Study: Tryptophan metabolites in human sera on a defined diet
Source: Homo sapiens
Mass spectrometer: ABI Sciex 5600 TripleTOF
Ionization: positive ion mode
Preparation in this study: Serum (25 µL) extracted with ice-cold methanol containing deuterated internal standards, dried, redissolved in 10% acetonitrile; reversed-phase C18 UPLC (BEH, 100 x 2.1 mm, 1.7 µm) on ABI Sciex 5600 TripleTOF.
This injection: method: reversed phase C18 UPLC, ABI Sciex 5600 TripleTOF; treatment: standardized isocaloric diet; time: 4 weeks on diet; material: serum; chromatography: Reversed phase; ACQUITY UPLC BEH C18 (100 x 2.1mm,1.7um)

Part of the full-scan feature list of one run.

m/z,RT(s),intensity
143.120,564,1.2e2
144.115,564,1.1e2
292.131,564,9.8e1
177.071,564,6.5e1
225.981,564,6.5e1
142.135,564,6.3e1
315.212,566,4.7e2
209.137,566,3.9e2
272.246,566,1.9e2
171.097,566,1.1e2
125.975,566,7.2e1
158.169,566,5.5e1
271.237,568,5.7e2
293.170,568,5.3e2
253.223,568,1.9e2
165.106,568,1.7e2
99.052,568,1.4e2
309.201,568,1.4e2
104.017,568,1.4e2
249.173,568,1.1e2
127.086,568,8.4e1
179.088,568,7.0e1
352.285,570,7.6e2
294.274,570,2.1e2
413.315,570,1.0e2
275.919,570,8.0e1
270.236,573,9.6e2
409.312,573,8.6e2
214.201,573,8.3e2
252.222,573,6.2e2
89.946,573,5.4e2
413.226,573,5.0e2
298.234,573,4.7e2
313.182,573,4.6e2
197.173,573,4.4e2
421.317,573,4.1e2
310.232,573,3.8e2
235.194,573,3.5e2
208.965,573,3.3e2
195.156,573,3.2e2
128.962,573,3.2e2
399.331,573,2.9e2
159.979,573,2.8e2
130.098,573,2.7e2
150.141,573,2.4e2
191.124,573,2.4e2
235.156,573,2.3e2
355.112,573,2.2e2
220.203,573,2.0e2
368.282,573,1.8e2
271.180,573,1.7e2
330.301,573,1.6e2
252.129,573,1.6e2
370.396,573,1.5e2
177.108,573,1.4e2
297.204,573,1.0e2
175.993,573,1.0e2
110.018,573,9.5e1
87.948,573,7.9e1
98.991,573,6.0e1
118.096,575,3.4e2
307.185,575,3.2e2
126.974,575,3.1e2
241.278,575,1.3e2
355.149,580,9.4e2
111.090,580,8.0e2
355.336,580,6.7e2
155.120,580,6.6e2
373.228,580,4.0e2
253.169,580,3.3e2
167.087,580,1.9e2
137.108,580,1.9e2
163.091,580,1.2e2
123.109,580,7.4e1
101.067,580,5.9e1
279.187,582,7.8e2
350.270,582,7.2e2
95.093,582,2.4e2
138.990,582,1.8e2
285.165,582,1.5e2
267.149,582,1.4e2
385.225,582,1.3e2
102.099,582,1.2e2
182.979,582,1.2e2
91.513,582,1.1e2
263.154,584,2.8e2
223.155,584,2.0e2
123.065,584,1.3e2
353.356,584,1.1e2
85.947,584,7.5e1
153.069,584,5.6e1
308.256,587,6.7e2
143.972,587,3.3e2
285.199,587,3.0e2
237.137,587,2.9e2
221.178,587,2.9e2
149.107,587,2.3e2
274.121,587,1.9e2
239.152,587,1.8e2
371.359,587,1.6e2
